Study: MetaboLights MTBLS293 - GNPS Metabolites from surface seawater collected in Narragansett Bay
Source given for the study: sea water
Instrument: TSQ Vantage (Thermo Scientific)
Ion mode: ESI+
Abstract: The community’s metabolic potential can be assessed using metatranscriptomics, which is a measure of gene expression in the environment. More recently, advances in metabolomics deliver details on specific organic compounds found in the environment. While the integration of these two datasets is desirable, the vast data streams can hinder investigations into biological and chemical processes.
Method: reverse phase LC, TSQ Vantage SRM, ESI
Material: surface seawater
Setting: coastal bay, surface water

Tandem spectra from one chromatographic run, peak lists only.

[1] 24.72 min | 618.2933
    215.9508(5%)
    233.0598(8%)
    306.2821(7%)
    319.1679(13%)
    365.9474(3%)
    383.4006(11%)
    392.4213(5%)
    393.1922(31%)
    407.1480(9%)
    418.1065(13%)
    431.9440(3%)
    455.8749(4%)
    467.8754(4%)
    469.8672(21%)
    484.4565(3%)
    497.2596(14%)
    531.8630(5%)
    539.9999(7%)
    541.1258(4%)
    551.0375(7%)
    574.0834(1%)
    576.9048(15%)
    581.2907(4%)
    600.3190(100%)
    601.3373(74%)
    602.1742(18%)

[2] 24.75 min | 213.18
    88.0616(3%)
    118.9820(2%)
    120.9544(1%)
    147.0801(2%)
    152.0851(2%)
    153.1847(4%)
    167.1042(2%)
    169.9717(14%)
    171.0815(100%)
    171.9343(4%)
    185.1260(3%)
    194.1083(2%)
    195.1560(22%)
    196.1410(2%)
    198.1563(2%)

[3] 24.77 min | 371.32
    111.0759(17%)
    128.9123(100%)
    138.9248(2%)
    147.0177(48%)
    153.1702(2%)
    184.8793(2%)
    197.0305(2%)
    203.9514(2%)
    220.0421(6%)
    227.9433(7%)
    240.9897(21%)
    243.2236(5%)
    259.0482(83%)
    260.2018(2%)
    264.1778(3%)
    284.1171(2%)
    285.1897(4%)
    290.0884(10%)
    300.2685(4%)
    311.0416(3%)
    313.3307(4%)
    327.7210(5%)
    330.1028(8%)
    337.2235(5%)
    339.2053(8%)
    353.2075(31%)
    354.1350(12%)
    355.1601(2%)

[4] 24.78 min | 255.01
    81.0099(12%)
    87.8908(100%)
    94.9686(6%)
    107.0689(5%)
    108.9465(8%)
    120.9998(12%)
    122.9835(11%)
    130.0954(18%)
    134.8636(7%)
    149.1741(21%)
    163.1428(12%)
    171.0918(7%)
    179.0145(10%)
    195.0351(8%)
    197.1405(9%)
    197.9846(5%)
    209.2119(7%)
    211.1379(7%)
    212.1612(7%)
    212.9999(14%)
    219.2750(9%)
    227.1631(9%)
    234.0687(12%)
    236.2379(16%)
    237.0912(39%)
    238.2332(5%)
    239.2523(5%)
    240.2887(5%)

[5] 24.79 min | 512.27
    188.9167(5%)
    227.1383(74%)
    230.0368(34%)
    233.2952(13%)
    243.2159(17%)
    255.0000(5%)
    283.0833(7%)
    327.0364(16%)
    333.8815(9%)
    342.7500(4%)
    361.1414(48%)
    385.3333(5%)
    411.1667(5%)
    427.3979(26%)
    429.1692(42%)
    433.0863(33%)
    433.7443(33%)
    453.1754(45%)
    464.1545(43%)
    466.2150(50%)
    467.4988(19%)
    469.1285(8%)
    473.9949(31%)
    477.4061(46%)
    480.9516(26%)
    493.3659(78%)
    494.0588(100%)
    503.4859(31%)

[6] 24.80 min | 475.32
    288.2455(5%)
    296.3331(7%)
    298.0940(13%)
    317.0627(5%)
    341.1585(8%)
    354.3664(7%)
    365.7329(6%)
    392.3999(8%)
    413.2569(7%)
    415.3638(8%)
    416.3347(7%)
    417.2368(12%)
    431.2316(20%)
    431.7810(7%)
    432.4242(19%)
    432.9548(8%)
    433.4825(29%)
    434.1874(6%)
    438.2438(5%)
    439.0964(12%)
    457.3535(100%)
    458.2549(32%)
    464.7679(5%)

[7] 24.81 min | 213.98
    119.0785(1%)
    132.1523(1%)
    137.0084(1%)
    152.1638(7%)
    153.0999(4%)
    158.0402(4%)
    167.0141(3%)
    169.0864(2%)
    170.1496(10%)
    171.1347(100%)
    172.0536(8%)
    173.0093(16%)
    184.9402(1%)
    195.1354(12%)
    195.8746(3%)
    196.9587(2%)

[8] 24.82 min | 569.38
    226.9626(17%)
    248.1828(31%)
    272.9666(50%)
    301.2877(39%)
    314.9931(37%)
    329.3271(17%)
    364.9504(30%)
    373.1612(20%)
    381.3418(25%)
    440.7500(7%)
    443.3835(18%)
    449.1970(13%)
    477.2836(24%)
    487.3901(31%)
    488.2500(7%)
    488.7922(10%)
    494.8016(43%)
    502.8598(65%)
    508.3696(14%)
    512.1242(18%)
    527.8262(24%)
    532.8687(17%)
    540.7642(90%)
    551.3832(100%)
    552.4426(14%)

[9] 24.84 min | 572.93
    239.2907(1%)
    245.0877(1%)
    316.9084(28%)
    317.9328(13%)
    318.8641(100%)
    347.2747(1%)
    349.0386(1%)
    355.2047(2%)
    372.3736(1%)
    377.2589(2%)
    384.4474(1%)
    410.3974(3%)
    412.2081(1%)
    452.9140(5%)
    466.2828(1%)
    473.0984(2%)
    508.3221(2%)
    526.3291(1%)
    527.0596(2%)
    535.7621(3%)
    544.9476(2%)
    554.1022(8%)
    555.0485(12%)
    564.2815(1%)

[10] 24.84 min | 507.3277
    199.0620(3%)
    227.1472(4%)
    243.0583(12%)
    257.3216(3%)
    260.2987(8%)
    284.1862(4%)
    306.3206(3%)
    318.9648(9%)
    322.0915(4%)
    335.3623(4%)
    372.2628(3%)
    381.2157(100%)
    382.1229(29%)
    383.3995(4%)
    421.1378(29%)
    421.9441(2%)
    422.5003(6%)
    425.2867(12%)
    438.7292(4%)
    449.4536(7%)
    463.2805(2%)
    475.1833(5%)
    478.9312(7%)
    488.7631(4%)
    489.4598(7%)
    490.3556(7%)
    500.6672(8%)
    502.3432(2%)

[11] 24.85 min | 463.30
    168.0553(2%)
    171.1392(2%)
    173.0354(2%)
    186.0481(3%)
    198.1915(4%)
    199.0938(13%)
    212.2330(2%)
    215.1879(10%)
    242.8753(4%)
    247.0971(2%)
    285.0823(4%)
    312.3066(2%)
    337.2364(100%)
    338.1617(3%)
    363.3493(2%)
    377.2473(34%)
    378.2254(10%)
    380.3282(6%)
    381.7203(3%)
    391.8907(2%)
    393.1365(5%)
    403.4738(2%)
    404.3124(2%)
    418.3361(4%)
    428.3259(2%)
    444.7359(15%)
    445.5465(10%)
    446.2803(6%)

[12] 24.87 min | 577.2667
    202.8845(7%)
    212.2446(5%)
    215.2625(8%)
    241.2591(24%)
    259.1540(29%)
    261.1193(4%)
    278.9563(4%)
    281.0737(4%)
    301.2022(5%)
    332.7658(11%)
    333.2787(5%)
    351.3080(70%)
    371.2691(6%)
    417.4750(7%)
    440.8938(6%)
    485.1249(31%)
    485.9975(8%)
    496.3448(5%)
    500.2068(4%)
    516.3567(5%)
    517.3034(7%)
    530.8268(5%)
    541.2874(20%)
    546.8148(11%)
    548.4705(11%)
    558.3630(11%)
    559.2663(100%)
    563.3266(6%)

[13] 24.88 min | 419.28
    142.0469(4%)
    145.1581(2%)
    149.0022(2%)
    170.9843(11%)
    225.1870(3%)
    240.9923(2%)
    252.2280(3%)
    254.2572(2%)
    255.2870(4%)
    257.2506(2%)
    259.9322(3%)
    264.9990(3%)
    293.1371(100%)
    294.1874(3%)
    319.7848(2%)
    333.1530(19%)
    334.1099(3%)
    337.1352(4%)
    340.3906(3%)
    346.9413(5%)
    361.4228(2%)
    376.0994(5%)
    377.4143(2%)
    382.9500(2%)
    400.4059(10%)
    401.0997(18%)
    402.3354(4%)
    409.8386(5%)

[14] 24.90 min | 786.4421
    311.1770(10%)
    316.8464(10%)
    371.2946(11%)
    384.8963(9%)
    401.0565(12%)
    439.5033(12%)
    473.2377(9%)
    491.5906(21%)
    529.1535(16%)
    529.7250(11%)
    553.2855(18%)
    561.6180(9%)
    565.1522(8%)
    589.2661(10%)
    607.3685(100%)
    613.2845(17%)
    619.1991(12%)
    653.3237(9%)
    697.1743(38%)
    715.4453(69%)
    733.2455(86%)
    733.8459(21%)
    750.9082(12%)
    751.4170(72%)
    768.1638(12%)
    769.0488(33%)
    777.5309(8%)
    786.4516(19%)

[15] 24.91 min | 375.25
    213.0971(61%)
    213.8064(8%)
    230.0950(6%)
    232.1242(8%)
    233.2250(8%)
    243.0248(4%)
    248.2545(11%)
    248.9968(100%)
    256.7188(10%)
    263.2875(4%)
    264.0367(4%)
    276.2847(5%)
    290.0807(16%)
    292.2963(23%)
    294.2424(7%)
    303.1985(5%)
    304.1330(5%)
    305.0489(4%)
    311.0830(22%)
    314.8271(5%)
    316.9069(7%)
    319.1191(6%)
    323.0673(11%)
    333.3734(18%)
    343.3897(9%)
    355.2517(18%)
    357.1673(25%)
    358.3611(20%)

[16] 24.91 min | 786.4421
    264.0028(17%)
    281.0817(21%)
    286.8640(31%)
    319.2314(14%)
    340.3671(14%)
    396.4477(12%)
    459.9502(9%)
    474.4888(30%)
    541.2822(14%)
    555.1491(21%)
    569.0892(10%)
    572.5403(29%)
    576.3362(25%)
    580.1891(41%)
    582.7336(48%)
    590.6166(15%)
    592.3741(12%)
    606.9415(10%)
    608.1490(13%)
    652.2863(20%)
    654.5020(16%)
    672.4178(16%)
    716.4297(100%)
    733.7703(37%)
    734.3547(72%)
    741.1244(12%)
    769.2764(20%)
    770.5850(12%)

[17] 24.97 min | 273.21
    185.1739(5%)
    199.0269(43%)
    213.1201(2%)
    217.0653(9%)
    227.9294(6%)
    241.0968(100%)
    255.1845(6%)
    259.0509(14%)
    273.2081(3%)

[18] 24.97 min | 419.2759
    140.8975(2%)
    154.9634(5%)
    170.9716(7%)
    199.2535(1%)
    244.0069(1%)
    269.3242(1%)
    272.2403(2%)
    284.0524(1%)
    293.1252(100%)
    294.0953(20%)
    295.1637(4%)
    322.8320(1%)
    333.0908(10%)
    334.0526(3%)
    361.1953(1%)
    363.0141(1%)
    364.2832(1%)
    377.3829(1%)
    391.3459(1%)
    403.1796(3%)

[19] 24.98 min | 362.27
    115.0122(3%)
    168.1698(2%)
    190.9455(4%)
    199.1803(7%)
    210.9673(5%)
    219.0914(3%)
    221.0793(3%)
    239.0571(5%)
    247.2614(5%)
    248.1127(3%)
    248.9825(3%)
    250.1557(100%)
    255.2027(8%)
    274.2597(4%)
    281.2334(3%)
    302.3166(3%)
    303.1976(3%)
    305.1919(18%)
    307.0447(5%)
    316.0371(7%)
    317.1756(8%)
    321.0674(23%)
    327.0924(12%)
    333.0933(5%)
    334.1839(11%)
    344.0487(16%)
    345.3178(6%)
    348.0065(4%)

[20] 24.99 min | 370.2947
    133.1502(2%)
    219.9187(1%)
    227.0865(100%)
    259.2486(2%)
    271.0891(1%)
    312.1240(2%)
    313.0560(1%)
    327.2169(3%)
    328.1090(8%)
    329.1284(1%)
    342.2395(1%)
    351.3041(2%)
    352.9334(82%)

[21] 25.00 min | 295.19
    104.9482(9%)
    109.0936(10%)
    123.0496(10%)
    135.1280(22%)
    138.9333(11%)
    140.0531(12%)
    149.0662(9%)
    167.1719(11%)
    171.0420(38%)
    174.1167(10%)
    174.7965(9%)
    201.0383(18%)
    213.1108(20%)
    217.0182(50%)
    217.9204(16%)
    219.0352(9%)
    221.1554(12%)
    225.0572(29%)
    226.2743(12%)
    226.9620(69%)
    243.1659(8%)
    245.2432(47%)
    254.1874(11%)
    268.0222(14%)
    274.6942(36%)
    277.1602(100%)
    277.9552(14%)
    280.7951(9%)

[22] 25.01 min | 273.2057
    167.1479(1%)
    168.0449(19%)
    185.9831(3%)
    190.0880(1%)
    192.1075(2%)
    196.2064(2%)
    199.0283(12%)
    200.0567(37%)
    217.1403(3%)
    218.1181(10%)
    228.1877(2%)
    228.8138(1%)
    231.2697(2%)
    232.2211(1%)
    241.1681(9%)
    242.0491(100%)
    245.8346(1%)
    256.0741(3%)
    257.1451(2%)
    259.1943(2%)
    260.0218(17%)

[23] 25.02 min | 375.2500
    126.8780(6%)
    130.9486(2%)
    171.1328(4%)
    171.8664(2%)
    177.1745(2%)
    185.0974(4%)
    213.0847(4%)
    249.0704(100%)
    250.2188(28%)
    261.2533(2%)
    289.3325(2%)
    290.1324(3%)
    293.1876(4%)
    294.3625(4%)
    304.2440(3%)
    305.3659(2%)
    306.2689(3%)
    325.3970(2%)
    331.1645(8%)
    332.3830(5%)
    333.1057(4%)
    334.3128(6%)
    335.2715(4%)
    341.0609(3%)
    353.0951(3%)
    358.1412(12%)
    358.9930(11%)
    361.3409(3%)

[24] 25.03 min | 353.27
    133.0247(14%)
    159.9184(6%)
    164.9953(6%)
    167.1996(16%)
    199.2405(7%)
    200.0792(6%)
    217.0840(22%)
    220.9276(13%)
    227.0515(100%)
    233.1217(14%)
    249.1274(17%)
    254.9219(7%)
    257.2423(5%)
    281.9601(5%)
    285.1804(20%)
    295.2222(16%)
    296.9275(10%)
    301.2717(12%)
    307.1965(15%)
    308.2813(10%)
    310.2070(5%)
    311.3362(5%)
    311.8986(14%)
    318.2336(27%)
    325.1510(20%)
    326.3228(8%)
    332.9225(13%)
    335.1738(63%)

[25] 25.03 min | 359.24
    132.9295(8%)
    156.9881(5%)
    174.1674(2%)
    187.2231(5%)
    199.9398(9%)
    201.9932(2%)
    233.1288(30%)
    241.1100(2%)
    245.2311(3%)
    252.9882(7%)
    260.1981(2%)
    266.7638(7%)
    273.0634(3%)
    274.0129(4%)
    275.0625(5%)
    277.1252(3%)
    278.2687(19%)
    282.2546(4%)
    291.0839(3%)
    313.3744(11%)
    316.6998(8%)
    318.0704(32%)
    319.0612(2%)
    323.3080(9%)
    331.2280(7%)
    341.2428(100%)
    343.9984(3%)
    350.7298(6%)

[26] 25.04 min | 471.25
    160.0888(5%)
    176.8772(7%)
    212.8514(5%)
    217.8318(50%)
    233.2659(8%)
    275.7309(6%)
    286.1615(7%)
    291.9630(27%)
    294.1107(13%)
    301.0749(9%)
    309.2955(6%)
    313.3370(4%)
    341.1481(4%)
    370.3077(5%)
    375.2464(12%)
    384.3427(9%)
    398.9776(7%)
    410.4255(15%)
    414.1644(7%)
    415.3000(12%)
    429.9881(100%)
    434.8476(13%)
    441.3266(5%)
    445.9647(6%)
    447.0105(12%)
    447.9102(10%)
    453.3760(9%)
    454.5349(5%)

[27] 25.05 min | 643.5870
    209.0365(10%)
    224.8205(16%)
    250.2067(13%)
    331.0833(6%)
    341.2975(6%)
    390.0286(14%)
    398.9403(9%)
    413.1667(2%)
    430.4449(32%)
    439.2044(17%)
    457.0544(9%)
    479.4509(16%)
    480.0270(9%)
    482.0466(7%)
    525.2500(3%)
    550.7112(10%)
    560.0585(30%)
    562.2847(49%)
    570.7880(11%)
    575.6667(2%)
    599.1719(20%)
    607.6483(30%)
    611.2500(3%)
    625.3820(100%)

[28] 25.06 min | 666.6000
    276.2316(23%)
    289.8102(44%)
    339.1323(8%)
    370.0285(14%)
    427.2088(4%)
    453.2757(8%)
    480.2788(7%)
    506.1545(17%)
    511.2500(2%)
    515.7942(71%)
    536.5693(43%)
    547.5406(4%)
    561.0000(2%)
    577.2825(10%)
    595.2875(10%)
    598.0898(34%)
    599.2526(20%)
    606.2192(8%)
    607.3804(72%)
    608.2777(7%)
    629.8796(6%)
    630.7115(73%)
    637.9167(2%)
    648.5877(24%)
    649.3174(100%)

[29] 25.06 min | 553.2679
    235.2191(29%)
    253.1948(17%)
    293.2427(11%)
    304.0542(12%)
    327.3266(81%)
    328.7219(10%)
    354.2096(20%)
    370.2088(6%)
    376.1799(19%)
    424.4504(13%)
    427.3925(13%)
    451.2848(8%)
    458.2425(11%)
    462.4597(8%)
    467.3381(8%)
    469.5674(21%)
    471.2554(12%)
    472.9200(18%)
    492.3116(18%)
    493.1414(100%)
    500.5618(12%)
    508.8117(10%)
    513.0493(21%)
    520.4116(8%)
    521.2527(15%)
    525.3064(10%)
    534.6633(14%)
    535.2628(56%)

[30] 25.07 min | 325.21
    212.2203(3%)
    225.1128(2%)
    239.0769(2%)
    255.0649(1%)
    268.1219(19%)
    269.1414(100%)
    279.1687(1%)
    293.1996(2%)
    307.1372(8%)
    308.2109(2%)
    310.2352(2%)

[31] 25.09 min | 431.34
    138.8743(1%)
    164.1587(1%)
    223.8670(1%)
    255.0297(1%)
    262.2123(3%)
    269.1039(3%)
    281.3398(2%)
    315.0923(1%)
    321.0696(5%)
    327.3636(2%)
    350.2793(8%)
    359.3728(2%)
    367.3946(3%)
    373.1282(6%)
    379.4672(2%)
    381.3452(2%)
    386.0576(5%)
    389.1204(3%)
    390.1183(2%)
    394.8734(1%)
    398.8206(2%)
    401.7809(2%)
    406.9813(2%)
    412.7336(6%)
    413.2421(100%)
    414.1402(5%)

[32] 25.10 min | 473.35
    209.1710(2%)
    217.9225(3%)
    218.9801(2%)
    220.0725(2%)
    262.3276(2%)
    293.3391(2%)
    295.0363(5%)
    301.0288(2%)
    305.0360(4%)
    307.0428(6%)
    311.1579(5%)
    315.3408(3%)
    316.2044(2%)
    320.6574(3%)
    329.2853(2%)
    353.3119(3%)
    387.3177(2%)
    399.1397(4%)
    413.2381(81%)
    424.2248(3%)
    427.1360(4%)
    430.3285(8%)
    431.1744(100%)
    431.9400(5%)
    445.3368(2%)
    454.4150(2%)
    455.0377(9%)
    456.1737(4%)

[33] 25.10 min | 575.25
    251.0722(2%)
    278.8346(2%)
    292.1557(3%)
    303.0782(3%)
    316.9209(3%)
    318.8600(38%)
    319.9684(9%)
    320.9601(20%)
    334.1260(4%)
    341.2008(2%)
    349.2188(49%)
    375.3607(2%)
    384.4374(4%)
    398.0382(2%)
    411.2201(3%)
    413.2847(3%)
    455.3344(4%)
    469.3438(2%)
    477.3864(4%)
    489.4285(3%)
    492.1646(5%)
    496.2863(2%)
    519.4918(2%)
    529.3653(2%)
    556.3813(8%)
    557.2314(100%)
    558.2242(2%)
    559.4479(2%)

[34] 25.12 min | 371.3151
    110.9906(17%)
    122.9625(4%)
    129.0177(52%)
    146.9716(55%)
    148.9830(7%)
    207.2226(2%)
    211.0829(4%)
    217.1142(7%)
    227.0674(29%)
    227.9765(18%)
    240.9376(48%)
    258.9447(100%)
    303.2544(3%)
    304.0656(3%)
    309.2958(7%)
    315.1856(4%)
    321.3991(3%)
    322.0687(3%)
    325.2398(4%)
    326.3508(6%)
    327.3374(3%)
    328.2692(7%)
    328.9109(9%)
    329.9350(4%)
    352.2610(10%)
    353.0447(23%)
    354.0707(61%)
    355.0383(7%)

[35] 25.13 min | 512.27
    191.0388(8%)
    232.0630(31%)
    244.2500(6%)
    293.1246(21%)
    318.1115(11%)
    334.0340(35%)
    345.0815(32%)
    351.0417(9%)
    354.0980(25%)
    358.1667(5%)
    367.1917(12%)
    370.7878(25%)
    384.3646(10%)
    394.6528(31%)
    396.0533(75%)
    396.8365(16%)
    398.1530(29%)
    430.1940(10%)
    432.3636(35%)
    438.2912(20%)
    451.1258(13%)
    456.1731(29%)
    456.9811(41%)
    466.3324(25%)
    470.5284(10%)
    494.2097(70%)
    494.9740(100%)
    502.8447(23%)

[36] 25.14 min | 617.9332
    182.1671(43%)
    214.8817(76%)
    232.1431(58%)
    233.0875(95%)
    288.0586(100%)
    294.8875(64%)
    316.7253(80%)
    320.0190(48%)
    345.0964(45%)
    375.3911(85%)
    379.1757(56%)
    426.2224(81%)
    434.7553(73%)
    436.4115(36%)
    450.3348(53%)
    508.1184(57%)
    511.0925(74%)
    522.2611(76%)
    527.5696(42%)
    571.2169(47%)
    571.8744(36%)
    573.0149(43%)
    575.3940(83%)
    577.1296(61%)
    578.3656(95%)
    580.3322(55%)
    599.2480(64%)
    605.0638(56%)

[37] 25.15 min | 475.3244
    190.9789(5%)
    233.2679(5%)
    293.3411(6%)
    296.1637(8%)
    366.3144(6%)
    394.3277(9%)
    401.2126(7%)
    414.2590(40%)
    415.1258(9%)
    431.3837(11%)
    432.3124(95%)
    433.1698(28%)
    433.8253(6%)
    457.4266(100%)
    458.1726(12%)

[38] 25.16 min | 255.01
    88.0189(51%)
    127.0218(8%)
    130.1560(10%)
    149.1778(6%)
    152.9222(3%)
    154.0580(3%)
    163.0762(1%)
    171.1163(100%)
    172.1653(8%)
    173.0259(7%)
    178.1098(3%)
    179.1148(2%)
    180.9112(3%)
    191.9968(3%)
    198.2470(2%)
    199.0196(2%)
    209.0025(3%)
    212.0636(2%)
    213.1268(13%)
    214.0496(12%)
    219.0997(7%)
    225.1748(4%)
    227.0862(1%)
    233.9903(6%)
    236.0430(3%)
    237.1759(28%)
    239.1731(2%)
    240.0976(2%)

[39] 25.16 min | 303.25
    109.0831(2%)
    145.1596(2%)
    161.0312(3%)
    165.1387(2%)
    174.8469(2%)
    179.1946(1%)
    183.0498(1%)
    190.0293(1%)
    193.1045(4%)
    196.9480(5%)
    198.0460(3%)
    202.1080(1%)
    215.0609(3%)
    220.9560(2%)
    222.1385(2%)
    228.7815(3%)
    247.0172(16%)
    257.1046(5%)
    259.0846(7%)
    261.1866(3%)
    261.8917(6%)
    262.8926(3%)
    264.2044(2%)
    275.1334(3%)
    276.2570(5%)
    277.2592(3%)
    285.2532(100%)

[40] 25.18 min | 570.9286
    212.2455(3%)
    230.9524(2%)
    314.7246(1%)
    316.9807(31%)
    318.0373(13%)
    318.9401(100%)
    327.2347(2%)
    359.9175(1%)
    362.3182(2%)
    370.3020(4%)
    373.2340(2%)
    379.2488(1%)
    405.4622(1%)
    441.3633(1%)
    456.3543(3%)
    462.1305(8%)
    465.8708(2%)
    467.8931(1%)
    473.3163(2%)
    512.2958(4%)
    526.2255(3%)
    527.0046(1%)
    528.9006(3%)
    536.3770(4%)
    541.3528(2%)
    549.5251(6%)
    554.3678(2%)
    555.2362(7%)

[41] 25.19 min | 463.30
    199.0837(12%)
    215.0500(7%)
    215.9405(3%)
    232.1166(4%)
    276.2567(3%)
    284.0835(3%)
    295.3001(5%)
    298.1438(3%)
    312.1848(5%)
    317.2198(4%)
    319.2649(4%)
    336.1967(4%)
    337.2724(100%)
    338.2497(9%)
    347.1721(3%)
    369.0628(3%)
    377.3766(20%)
    378.4172(10%)
    380.3159(22%)
    381.2870(3%)
    394.9095(16%)
    419.4137(5%)
    431.2282(5%)
    444.4573(15%)
    445.2078(28%)
    446.2972(13%)
    452.2530(3%)
    454.3283(5%)

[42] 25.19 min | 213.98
    87.9773(3%)
    119.1197(3%)
    152.0797(1%)
    154.1173(1%)
    158.1302(2%)
    167.1400(2%)
    170.0278(10%)
    171.0805(100%)
    172.0446(6%)
    185.0548(1%)
    185.9573(2%)
    195.1260(6%)
    196.2419(5%)

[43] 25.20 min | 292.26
    144.9061(1%)
    159.9103(2%)
    176.1729(1%)
    188.9530(1%)
    194.0979(3%)
    200.9595(1%)
    210.1277(3%)
    218.1581(4%)
    219.1343(100%)
    230.1409(3%)
    231.1427(2%)
    250.2684(11%)
    257.0681(4%)
    263.2548(2%)
    264.1883(3%)
    265.0759(5%)
    271.7014(1%)
    273.8258(2%)
    274.3446(5%)
    275.1749(4%)

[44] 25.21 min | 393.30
    148.9927(17%)
    150.0127(31%)
    151.0113(26%)
    201.8684(8%)
    204.8251(7%)
    242.1577(10%)
    261.0556(10%)
    262.9564(8%)
    273.8911(17%)
    279.8477(11%)
    281.1433(99%)
    282.2199(13%)
    285.2915(9%)
    294.9662(20%)
    307.2010(12%)
    311.2721(9%)
    315.0819(7%)
    317.0175(12%)
    322.2464(14%)
    324.3195(9%)
    334.1982(9%)
    337.2518(11%)
    357.0915(11%)
    360.3107(20%)
    365.9905(12%)
    374.7624(13%)
    375.3539(100%)
    379.4029(18%)

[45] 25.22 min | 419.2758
    155.1253(5%)
    168.0701(3%)
    171.1049(10%)
    199.1010(4%)
    199.8955(2%)
    210.9121(2%)
    234.1359(3%)
    275.3398(3%)
    292.2286(3%)
    293.0922(100%)
    294.2220(18%)
    333.1871(12%)
    351.0218(3%)
    355.7509(2%)
    359.4267(3%)
    361.3554(5%)
    363.2481(3%)
    373.1132(2%)
    378.0003(2%)
    383.0093(4%)
    383.6629(2%)
    384.1740(6%)
    391.0042(2%)
    392.1428(3%)
    394.8704(2%)
    396.0531(5%)
    401.1155(8%)
    405.4804(2%)

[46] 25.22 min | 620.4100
    276.9753(23%)
    317.0879(14%)
    323.9498(8%)
    348.2845(16%)
    352.1667(3%)
    355.1952(17%)
    363.2057(7%)
    364.0945(28%)
    364.9089(44%)
    389.4686(29%)
    421.4023(29%)
    432.7452(12%)
    449.1427(24%)
    493.9297(20%)
    517.8948(32%)
    537.3701(39%)
    541.5613(44%)
    546.4167(2%)
    559.9135(27%)
    561.3644(13%)
    573.8629(10%)
    577.5435(6%)
    602.3899(100%)
    603.0826(41%)
    611.2548(34%)
    614.1705(16%)

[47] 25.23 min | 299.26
    95.0271(2%)
    116.1552(2%)
    120.8883(3%)
    123.1219(2%)
    144.9578(3%)
    160.9354(5%)
    169.1174(2%)
    174.9699(2%)
    176.1095(4%)
    179.1954(2%)
    200.0036(2%)
    206.2585(3%)
    226.1596(2%)
    232.9494(2%)
    235.0221(2%)
    239.1989(10%)
    243.1328(4%)
    253.1528(13%)
    256.1735(3%)
    257.0561(5%)
    258.1499(8%)
    263.0617(3%)
    267.1271(6%)
    270.3350(3%)
    278.9644(5%)
    281.1060(100%)
    282.1549(8%)
    285.2331(2%)

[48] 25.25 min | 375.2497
    122.1640(17%)
    150.9319(7%)
    170.9129(13%)
    212.2509(24%)
    213.1332(100%)
    237.0256(18%)
    248.2277(12%)
    249.0888(97%)
    250.0658(21%)
    250.9686(24%)
    260.0209(28%)
    266.2385(10%)
    275.2764(9%)
    293.2197(14%)
    307.1578(20%)
    311.1722(10%)
    315.1590(20%)
    317.1677(17%)
    319.3180(29%)
    330.1114(18%)
    333.6527(9%)
    334.2744(18%)
    338.3667(11%)
    342.3706(10%)
    347.3683(11%)
    356.1213(10%)
    357.1453(84%)
    358.2186(19%)

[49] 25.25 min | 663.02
    198.8161(16%)
    213.2688(11%)
    243.7685(14%)
    281.7932(18%)
    345.1989(15%)
    398.9685(24%)
    422.1792(19%)
    424.2004(11%)
    427.2521(23%)
    440.3223(16%)
    446.0067(11%)
    456.3076(13%)
    458.1598(11%)
    481.0417(30%)
    489.2950(23%)
    521.5071(20%)
    551.3082(22%)
    561.9066(65%)
    585.2317(12%)
    602.8456(52%)
    603.7711(100%)
    604.4147(18%)
    607.0054(55%)
    607.6643(38%)
    620.7148(21%)
    622.3065(12%)
    634.3459(18%)
    645.4007(44%)

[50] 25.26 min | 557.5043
    213.1842(8%)
    228.1479(10%)
    233.0300(100%)
    264.1541(6%)
    284.1747(7%)
    313.3195(5%)
    325.2863(42%)
    351.4242(7%)
    373.0966(8%)
    399.1007(8%)
    418.3287(7%)
    421.1508(5%)
    421.9436(4%)
    441.2793(4%)
    451.0532(7%)
    459.4540(5%)
    476.9942(4%)
    488.9645(6%)
    498.3198(8%)
    498.9907(5%)
    500.8345(12%)
    501.7592(14%)
    513.0024(4%)
    519.5820(6%)
    521.8354(12%)
    525.9609(10%)
    539.1654(21%)
    548.5620(6%)

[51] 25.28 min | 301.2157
    147.1634(1%)
    159.1417(2%)
    165.9421(3%)
    173.1163(69%)
    186.9770(3%)
    199.1133(1%)
    201.1718(1%)
    219.2191(2%)
    228.9918(2%)
    241.1441(7%)
    243.1806(3%)
    255.0415(100%)
    258.8697(4%)
    259.7965(4%)
    265.2197(5%)
    268.0635(2%)
    280.1341(2%)
    282.1674(3%)
    283.0181(58%)
    284.2810(1%)
    286.1173(5%)
    287.3243(1%)
    292.7405(2%)
